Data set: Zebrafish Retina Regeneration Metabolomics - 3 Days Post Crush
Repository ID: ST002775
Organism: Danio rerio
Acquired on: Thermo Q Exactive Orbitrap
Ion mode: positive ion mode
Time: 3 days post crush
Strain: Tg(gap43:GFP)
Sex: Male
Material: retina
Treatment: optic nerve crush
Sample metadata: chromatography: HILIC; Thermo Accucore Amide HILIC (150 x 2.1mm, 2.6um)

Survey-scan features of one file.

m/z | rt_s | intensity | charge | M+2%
229.058 | 397 | 1.4e5 | - | -
139.098 | 397 | 1.4e5 | - | -
458.257 | 398 | 7.8e5 | 2 | -
131.047 | 398 | 7.1e5 | - | -
129.066 | 398 | 6.3e5 | - | -
73.065 | 398 | 4.0e5 | - | -
88.040 | 398 | 3.4e5 | - | -
190.119 | 398 | 3.0e5 | - | -
158.081 | 398 | 2.5e5 | - | -
286.151 | 398 | 2.3e5 | - | -
443.085 | 398 | 1.7e5 | - | -
266.111 | 398 | 1.5e5 | - | -
70.066 | 398 | 1.4e5 | - | -
106.050 | 399 | 2.9e6 | 1 | 15
310.176 | 399 | 2.0e6 | 1 | -
91.050 | 399 | 1.2e6 | - | -
325.014 | 399 | 8.9e5 | - | -
303.033 | 399 | 5.7e5 | - | -
413.178 | 399 | 5.6e5 | - | -
171.076 | 399 | 5.2e5 | - | -
205.118 | 399 | 3.4e5 | - | -
458.989 | 399 | 2.8e5 | - | -
207.014 | 399 | 2.6e5 | - | -
172.133 | 399 | 2.3e5 | - | -
85.053 | 399 | 2.2e5 | - | -
219.134 | 399 | 2.0e5 | - | -
293.145 | 399 | 1.8e5 | - | -
315.127 | 401 | 1.5e6 | 1 | -
293.084 | 401 | 1.4e6 | - | -
337.109 | 401 | 1.1e6 | 1 | -
401.214 | 401 | 1.1e6 | - | -
170.055 | 401 | 6.4e5 | - | -
359.091 | 401 | 4.6e5 | - | -
437.007 | 401 | 3.5e5 | - | -
187.108 | 401 | 2.5e5 | - | -
136.062 | 401 | 2.5e5 | - | -
465.067 | 401 | 2.1e5 | - | -
422.991 | 401 | 1.8e5 | - | -
444.973 | 401 | 1.8e5 | - | -
449.102 | 401 | 1.5e5 | - | -
143.107 | 401 | 1.3e5 | - | -
147.080 | 402 | 1.4e6 | - | -
213.123 | 402 | 1.3e6 | 1 | -
79.022 | 402 | 1.2e6 | - | -
252.170 | 402 | 8.6e5 | - | -
352.161 | 402 | 4.7e5 | - | -
331.092 | 402 | 4.6e5 | 1 | -
167.022 | 402 | 4.4e5 | - | -
147.083 | 402 | 3.7e5 | - | -
493.065 | 402 | 2.2e5 | - | -
150.076 | 402 | 2.1e5 | - | -
147.088 | 402 | 1.9e5 | - | -
471.084 | 402 | 1.6e5 | - | -
183.074 | 402 | 1.6e5 | - | -
248.113 | 402 | 1.6e5 | - | -
111.064 | 402 | 1.4e5 | - | -
225.134 | 403 | 1.7e6 | 1 | -
400.132 | 403 | 1.3e6 | - | -
266.123 | 403 | 1.1e6 | 1 | -
169.062 | 403 | 5.1e5 | - | -
254.133 | 403 | 3.9e5 | - | -
378.150 | 403 | 3.4e5 | - | -
314.171 | 403 | 3.2e5 | - | -
271.140 | 403 | 2.0e5 | - | -
126.103 | 403 | 1.8e5 | - | -
124.037 | 403 | 1.7e5 | - | -
293.076 | 403 | 1.4e5 | - | -
303.202 | 403 | 1.4e5 | - | -
410.896 | 403 | 1.3e5 | - | -
294.181 | 404 | 1.1e6 | 1 | -
169.055 | 404 | 7.0e5 | - | -
322.187 | 404 | 6.2e5 | - | -
220.069 | 404 | 5.4e5 | - | -
246.145 | 404 | 3.3e5 | - | -
202.068 | 404 | 2.6e5 | - | -
161.128 | 405 | 1.7e6 | 1 | -
186.074 | 405 | 1.6e6 | - | -
347.203 | 405 | 7.7e5 | 1 | -
154.059 | 405 | 5.9e5 | - | -
319.140 | 405 | 4.6e5 | - | -
226.155 | 405 | 4.6e5 | - | -
136.048 | 405 | 3.3e5 | - | -
181.139 | 405 | 3.0e5 | - | -
310.999 | 405 | 2.4e5 | - | -
294.145 | 405 | 2.2e5 | - | -
294.125 | 405 | 1.8e5 | - | -
239.089 | 405 | 1.5e5 | - | -
132.074 | 405 | 1.3e5 | - | -
156.077 | 406 | 2.5e6 | 1 | -
288.203 | 406 | 2.0e6 | 1 | -
79.022 | 406 | 1.2e6 | - | -
144.982 | 406 | 1.1e6 | - | -
156.964 | 406 | 6.5e5 | - | -
203.175 | 406 | 2.9e5 | - | -
395.149 | 406 | 1.9e5 | - | -
444.735 | 406 | 1.4e5 | - | -
287.117 | 406 | 1.3e5 | - | -
144.066 | 407 | 6.6e5 | - | -
206.055 | 407 | 5.1e5 | - | -
146.980 | 407 | 5.0e5 | - | -
